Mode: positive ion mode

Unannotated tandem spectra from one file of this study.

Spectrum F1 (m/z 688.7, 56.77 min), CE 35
strong (>30%): 675.5 674.5 672.1
medium (5-30%): 460.4 676.5 668.8 673.1 679.8 646.7 670.9 645.3 669.9 626.3 678.6 615.4 619.5 624.2 617.5 575.4 612.3 613.8 618.4 602.1
weak (<5%): 631.3 607.1 609.6 677.4 610.6

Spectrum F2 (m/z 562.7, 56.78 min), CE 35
strong (>30%): 553.3 554.1 544.4 550.5 545.2
medium (5-30%): 552.3 551.5 546.3 547.5 562.5 288.4 471.9 481.9 517.8 474.0 521.4 548.4 536.1 493.8 503.7 518.9 489.9 475.0 556.6 488.7 486.3 447.6 502.3

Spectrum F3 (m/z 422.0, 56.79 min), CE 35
strong (>30%): 331.8 332.8 415.3 349.7 405.1 403.5 416.6 413.8 404.3 378.9 377.1 412.8 422.0 411.7 365.0
medium (5-30%): 397.0 377.9 406.8 395.8 402.7 414.4 409.8 318.0 379.9 406.0 308.4 394.9 394.0

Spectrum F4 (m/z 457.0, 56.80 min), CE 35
strong (>30%): 444.6 456.7 438.5 447.4 441.6 439.3 442.5 448.3 345.3 440.4 413.0 414.0 446.4
medium (5-30%): 449.5 381.9 392.9 329.2 412.2 443.4 430.9 431.9 429.0 414.8 450.9 398.8 394.1 416.8 383.9

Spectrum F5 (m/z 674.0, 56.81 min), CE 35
strong (>30%): 656.2 662.1 664.2 660.9 658.8 665.7 657.5 660.0 655.1 612.0
medium (5-30%): 610.0 601.7 664.9 599.6 610.8 631.6 580.6 614.4 613.5 584.5 632.6 615.5 653.8 564.4 629.2 653.1 475.5 509.6

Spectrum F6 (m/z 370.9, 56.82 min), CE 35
strong (>30%): 370.8 352.3 353.2 360.8 367.2 365.6 326.9 344.7 364.7 361.8 347.9 328.1 356.2
medium (5-30%): 368.2 298.9 359.5 355.2 328.9 362.7 354.0 343.9 314.1 363.8 244.0 314.9 300.3 310.3 346.0

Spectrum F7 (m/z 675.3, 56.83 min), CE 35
strong (>30%): 657.5 662.0 633.6 274.2
medium (5-30%): 661.3 656.7 460.4 611.1 353.1 345.3 615.4 659.0 528.9 665.8 632.5 629.5 660.2 631.1 603.5 665.0 608.5 606.6 325.2 240.0 612.1 440.3 607.7 518.6

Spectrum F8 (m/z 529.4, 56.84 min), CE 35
strong (>30%): 519.9 511.0 484.9 502.7 512.0 516.7 514.4 471.4
medium (5-30%): 517.9 455.9 454.8 513.2 520.9 420.8 465.6 486.9 515.2 529.7 486.0 500.7 469.3 457.8 501.8 487.8 505.8 518.7 438.9 439.9

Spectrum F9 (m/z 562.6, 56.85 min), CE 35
strong (>30%): 553.8 552.9 544.6 550.7 548.8 543.9 545.3 549.8
medium (5-30%): 546.5 517.6 480.4 447.2 475.2 288.2 503.5 488.0 521.9 494.5 491.0 536.9 554.7 442.3 551.4 492.3 377.1 507.5 505.7 489.1

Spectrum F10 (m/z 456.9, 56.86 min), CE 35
strong (>30%): 438.9 444.6 447.1 413.1 456.7 447.9 393.2 441.7 445.5
medium (5-30%): 448.5 411.7 450.4 431.6 439.8 430.8 413.9 440.7 329.3 382.0 343.2 397.8 442.7 452.7 345.5 396.0 331.6 420.2 415.5

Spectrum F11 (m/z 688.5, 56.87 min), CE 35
strong (>30%): 675.2 676.2
medium (5-30%): 460.4 674.2 670.5 668.5 643.8 678.8 624.3 614.0 625.5 672.9 644.6 629.1 626.7 679.6 688.1 678.1 345.3 646.5 677.0 671.7 615.7 597.2
weak (<5%): 607.6 617.6 627.6 614.9

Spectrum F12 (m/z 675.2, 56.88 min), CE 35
strong (>30%): 661.7 657.6 633.5 274.2 656.9
medium (5-30%): 665.7 345.3 353.2 460.3 658.9 611.5 610.8 662.6 528.7 660.0 631.1 440.3 664.9 325.2 632.2 630.2 608.5 240.0 603.7 606.6 609.6 629.5 615.3

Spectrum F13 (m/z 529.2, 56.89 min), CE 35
strong (>30%): 519.8 484.8 510.7 502.4 514.0 517.6 511.4 516.5 471.2 520.8 513.2 528.9 486.2 529.6 518.5
medium (5-30%): 469.2 473.3 508.9 455.0 465.1 503.6 512.2 457.0 505.5 439.9 409.3 439.0 523.5

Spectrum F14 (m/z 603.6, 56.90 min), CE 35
strong (>30%): 593.8 591.5 583.6 588.0 587.0 585.3 560.4 594.7 531.3 589.3 539.3 562.5 489.2
medium (5-30%): 558.9 523.7 513.8 592.5 497.6 601.9 519.9 490.2 483.2 525.7 521.0 603.9 544.1 460.4 494.1

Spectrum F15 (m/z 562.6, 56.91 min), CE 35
strong (>30%): 553.7 552.7 544.4 550.1 545.2
medium (5-30%): 518.6 551.2 562.8 498.1 489.7 543.6 521.8 517.8 499.5 554.5 547.3 542.3 403.2 519.6 479.1 546.5 475.9 492.3 490.6 505.6 548.8 496.7 495.3

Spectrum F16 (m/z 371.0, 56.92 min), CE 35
strong (>30%): 352.5 353.2 362.0 326.9 347.8 360.9 356.4 367.7 342.9 365.9 359.5 245.0 344.8 328.0 368.7 329.0 325.9 354.5 351.4
medium (5-30%): 345.6 330.0 311.1 358.7 261.9 305.1 362.9 346.8 243.9

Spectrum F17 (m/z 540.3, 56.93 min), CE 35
strong (>30%): 528.4 525.0 527.3 456.3 450.4 274.2 523.4 522.2 473.7 519.8 463.2 345.1
medium (5-30%): 467.8 476.3 531.6 479.8 449.7 483.5 412.9 469.5 465.8 496.3 520.5 421.2 499.5 511.7 175.1 466.9

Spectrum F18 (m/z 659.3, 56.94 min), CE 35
strong (>30%): 641.5 650.4 585.9 643.9 646.8 649.7 645.0 643.0 584.7 596.4 648.6 640.7 527.7 615.8
medium (5-30%): 617.8 605.8 614.8 597.1 599.6 633.3 658.9 598.8 568.9 655.2 602.7 594.0 530.2 569.9

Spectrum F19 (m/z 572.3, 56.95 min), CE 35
strong (>30%): 554.0 497.8 562.0 560.6 555.5 559.7 557.4 563.0 558.3 481.8 563.9 512.8 499.7 498.7 528.1 556.7 554.6
medium (5-30%): 545.8 529.9 553.0 504.4 527.2 515.5 506.6 514.7 552.1 512.0 508.5

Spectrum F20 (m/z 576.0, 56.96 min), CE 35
strong (>30%): 345.3 558.4 460.4 563.8 557.5
medium (5-30%): 566.6 559.5 560.6 434.8 562.5 500.9 565.5 461.4 532.0 567.7 531.1 533.8 561.4 532.9 346.3 564.7 519.3 513.0 501.7 175.1 515.2 555.5 516.1

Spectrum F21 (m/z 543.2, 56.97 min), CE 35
strong (>30%): 499.1 533.1 531.9 525.3 524.6 499.9 534.2 530.8 526.4 475.3 516.6 528.4 517.5 454.0 500.9 523.0 536.8 527.3 482.2 471.9 487.4 479.3
medium (5-30%): 501.8 498.0 534.9 469.8 484.4 460.6

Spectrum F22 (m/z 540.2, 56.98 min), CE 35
strong (>30%): 522.2 529.2 449.6 528.2 274.3 524.9 472.9 467.3 473.9 460.4
medium (5-30%): 521.4 496.0 456.1 345.5 531.2 432.4 523.2 479.3 527.5 526.1 288.1 530.2 300.8 422.3 480.1 456.9 519.9 532.2

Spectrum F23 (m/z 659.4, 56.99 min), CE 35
strong (>30%): 649.9 646.3 641.5 640.6 644.1 647.8 586.6 642.2 616.7 597.3 575.7 659.6 541.7 614.7
medium (5-30%): 650.8 595.1 596.3 589.8 598.2 513.3 585.6 615.6 542.7 591.2 588.0 545.4 651.9 580.0

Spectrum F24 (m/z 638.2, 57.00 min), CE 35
strong (>30%): 626.4 628.9 620.3 621.7 622.9 619.4 629.8 574.0 623.6 575.7
medium (5-30%): 596.4 580.2 518.1 563.6 576.7 594.2 612.7 569.5 568.3 574.9 578.6 476.7 564.8 593.5 577.7 587.8 496.9 615.7

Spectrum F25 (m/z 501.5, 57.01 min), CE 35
strong (>30%): 492.2 483.0 489.8 483.9 457.3 475.5 438.6 489.0 493.2 411.1 501.3 458.7 485.2
medium (5-30%): 486.3 427.0 387.9 457.9 428.8 443.4 440.0 445.1 495.2 456.2 491.1 427.9 440.9 480.9 413.4

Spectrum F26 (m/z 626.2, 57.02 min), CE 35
strong (>30%): 616.9 608.5 553.2 614.0 609.6 554.4 607.5 611.5 610.6 612.6 555.6 583.5 502.0
medium (5-30%): 568.3 564.7 572.1 494.3 616.1 617.6 605.6 557.0 544.3 547.3 514.5 551.0 539.2 551.8 580.9

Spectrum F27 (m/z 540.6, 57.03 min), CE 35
strong (>30%): 529.6 456.4 274.2 474.1 450.5 460.3 526.1 480.0
medium (5-30%): 432.8 473.4 525.0 345.3 522.8 422.6 467.4 468.1 353.2 527.5 449.7 288.3 175.1 455.4 431.9 415.2 479.3 528.4 427.9 531.2

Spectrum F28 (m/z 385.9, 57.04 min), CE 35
strong (>30%): 373.8 263.6 368.2 386.0 374.7 367.2 377.5 277.7 384.1 258.9 312.2 375.9 361.0 341.9 341.1 376.8 350.2 292.2 342.9
medium (5-30%): 301.3 328.1 370.9 272.8 362.9 330.0 327.0 357.4 382.3

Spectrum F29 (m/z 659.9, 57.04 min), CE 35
strong (>30%): 587.0 642.2 650.0 651.4 650.6 648.2 644.0 641.4 595.2 531.6 644.7 639.7 643.1 616.4 645.4 617.1 553.3 532.9 652.3
medium (5-30%): 593.4 618.8 546.8 615.5 589.0 632.1 596.3 585.5 600.3

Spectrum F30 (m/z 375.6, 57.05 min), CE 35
strong (>30%): 330.8 357.0 331.9 366.8 358.1 347.6 375.9 365.7 369.0 264.8 246.8 348.8 363.4 364.8 318.9 369.9
medium (5-30%): 304.0 349.7 372.7 361.1 351.6 287.6 248.0 318.0 309.0 335.0 313.9 300.4

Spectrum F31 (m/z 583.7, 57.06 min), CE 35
strong (>30%): 574.2 575.0 568.6 571.2 472.4 539.0 572.2 473.4 539.8 573.0 566.3 564.6 520.6
medium (5-30%): 510.8 570.2 567.6 565.5 557.2 427.7 475.8 500.6 505.0 495.9 509.9 490.1 246.3 575.9 558.1

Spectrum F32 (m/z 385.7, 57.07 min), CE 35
strong (>30%): 385.9 368.2 343.0 376.0 359.5 379.4 373.9 327.9 367.3 341.2 320.9 369.3 329.1 262.9 311.8 344.1
medium (5-30%): 326.8 258.9 345.0 371.6 362.2 381.0 380.1 376.9 272.6 292.2 352.9 329.8

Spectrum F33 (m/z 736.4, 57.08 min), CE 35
strong (>30%): 718.3 723.8 722.5 724.7 726.9 717.3 676.5 651.9 662.8 661.9 721.0 728.3
medium (5-30%): 719.9 664.8 691.5 716.4 721.7 602.7 672.8 693.6 692.6 629.3 708.6 668.9 677.7 569.0 719.3 656.3

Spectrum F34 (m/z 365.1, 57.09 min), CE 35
strong (>30%): 320.8 347.1 321.9 353.1 339.4 355.1 320.0 338.3 337.1 361.8 308.7 351.2 294.3 356.0 341.9 365.3 276.9 350.0 358.8 340.4
medium (5-30%): 310.9 292.8 363.2 306.9 352.2 333.3 353.9 344.7

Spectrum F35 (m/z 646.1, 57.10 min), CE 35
strong (>30%): 584.3 634.0 628.2 635.4 636.6 601.6 632.3 630.3 627.4 574.1 585.5 602.7 637.5 629.1 631.2 645.7 603.6 633.0 559.4
medium (5-30%): 572.7 419.4 604.6 464.9 558.4 586.3 532.2 571.6 623.0

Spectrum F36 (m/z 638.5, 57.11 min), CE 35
strong (>30%): 628.8 622.8 626.0 621.1 620.1 568.3 576.3 565.1 638.2 580.5 629.8 624.9 627.2 618.7 594.0
medium (5-30%): 623.9 575.0 573.7 632.1 554.8 566.5 578.9 546.7 560.6 630.6 595.4 610.2 510.0

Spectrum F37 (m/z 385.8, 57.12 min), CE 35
strong (>30%): 386.0 373.9 367.0 376.0 327.7 368.2 371.7 342.1 357.2
medium (5-30%): 359.9 263.8 377.6 376.8 345.1 323.0 382.4 365.5 311.2 360.8 351.1 361.8 332.2 380.0 341.3 325.2 331.2 277.7 364.6

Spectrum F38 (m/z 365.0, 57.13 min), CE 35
strong (>30%): 320.8 365.0 362.1 347.0 321.9 354.2 352.7 277.8 337.9 341.7 361.2 346.2
medium (5-30%): 355.2 320.1 337.0 276.8 340.6 348.2 294.7 351.1 356.1 338.8 330.1 358.7 294.0 295.7 324.8 353.3

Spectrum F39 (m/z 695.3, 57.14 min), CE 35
strong (>30%): 686.3 682.7 677.6 651.1 676.2 680.8
medium (5-30%): 683.4 687.1 679.9 684.1 685.1 652.0 605.2 682.0 675.3 621.4 634.7 631.4 669.1 653.3 623.9 558.0 691.9 630.4 670.0 571.7 590.3 622.2

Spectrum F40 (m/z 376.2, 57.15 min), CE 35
strong (>30%): 331.9 358.1 332.9 331.0 364.3 350.0 366.4 249.9 349.2 264.7 246.9 367.1 304.8 248.9
medium (5-30%): 372.1 348.0 370.2 352.8 319.1 262.0 373.2 338.8 303.7 322.9 318.0 365.2 351.9 359.2

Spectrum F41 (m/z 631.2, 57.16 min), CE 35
strong (>30%): 621.9 615.7 612.4 613.3 618.2 619.0 589.4 512.4
medium (5-30%): 586.4 573.0 616.3 604.7 559.3 614.1 564.3 620.6 474.5 547.3 622.8 587.3 625.4 610.6 571.7 567.4 606.2 519.1 554.3 576.2

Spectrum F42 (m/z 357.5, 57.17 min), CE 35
strong (>30%): 357.7 339.1 328.9 313.0 286.9 302.0 313.9 337.9 333.8 351.3 229.9 331.7 346.9 334.9 329.8 354.4 348.0 330.6 340.1 268.9 349.1 286.0 345.9 231.0
medium (5-30%): 352.6 284.9 315.9 343.0

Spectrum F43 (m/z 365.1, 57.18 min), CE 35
strong (>30%): 321.9 355.8 320.8 364.9 347.2 341.8 339.0 276.9 349.8 323.0 353.2 359.8 324.0 336.9 358.8
medium (5-30%): 346.3 319.9 293.1 352.2 307.1 361.3 362.4 293.9 305.1 291.1 340.8 356.5 337.9

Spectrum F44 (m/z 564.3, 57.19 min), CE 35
strong (>30%): 479.9 392.0 552.0
medium (5-30%): 445.3 543.6 446.0 554.1 454.2 546.0 441.7 235.1 440.5 436.5 473.8 207.1 553.0 547.6
weak (<5%): 549.4 555.0 389.2 503.7 502.8 431.5 454.9 548.5 545.0 484.5 395.8

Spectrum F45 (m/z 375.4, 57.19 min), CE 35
strong (>30%): 331.0 357.2 331.9 364.7 351.7 264.9 246.9 365.9 366.7 347.9 369.4 375.7 363.2 349.6 348.8 247.9 360.9 302.9 336.8
medium (5-30%): 372.1 333.0 333.9 317.0 309.4 262.1 346.9 287.8 359.5

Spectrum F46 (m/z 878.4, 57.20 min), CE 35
strong (>30%): 866.7
medium (5-30%): 862.8 860.9 834.0 863.6 834.7 800.6 806.4 790.7
weak (<5%): 818.9 860.0 816.8 730.6 803.9 865.4 858.2 796.1 811.9 809.2 807.0 789.6 835.5 763.1 758.6 812.9 680.0 867.6 804.8

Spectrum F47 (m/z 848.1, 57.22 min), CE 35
strong (>30%): 829.9 830.6 832.2
medium (5-30%): 783.3 835.3 838.5 847.7 833.7 784.3 788.4 778.1 759.1 763.1 828.7 734.2 781.8 771.1 768.6 738.7 837.0 775.0 776.1 761.1 760.0 805.5 728.7 700.3 765.9

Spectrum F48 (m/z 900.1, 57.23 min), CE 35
strong (>30%): 887.8
medium (5-30%): 684.1 674.8 675.8 662.1 683.2 648.3 633.5 685.0
weak (<5%): 653.0 881.8 661.3 888.8 649.0 666.1 637.8

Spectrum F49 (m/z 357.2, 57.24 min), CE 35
strong (>30%): 356.8 347.8 339.0 337.9 346.9
medium (5-30%): 230.0 351.6 314.0 354.1 328.5 301.9 312.9 286.8 330.0 329.2 333.7 247.9 350.9 312.1 331.7 330.8 283.9 340.1 286.0 345.0 298.3 299.7 301.0

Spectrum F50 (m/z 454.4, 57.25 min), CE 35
strong (>30%): 363.9 288.3 445.9
medium (5-30%): 381.6 318.9 438.8 444.9 409.9 380.9 425.9 436.0 409.0 379.8 397.5 427.9 442.3 436.9 364.8 412.5 410.8 437.7 444.0 434.0 393.8
weak (<5%): 411.4 386.1 382.5 336.1

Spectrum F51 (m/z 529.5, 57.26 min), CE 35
strong (>30%): 517.2 511.2 519.6 471.6 485.5 484.6 514.3 513.5 502.6 520.5 420.6 512.1 516.5 517.8 460.2 473.2 529.7 515.4 487.3 465.2 523.0
medium (5-30%): 439.7 486.5 521.3 510.3 403.3 457.7 438.6
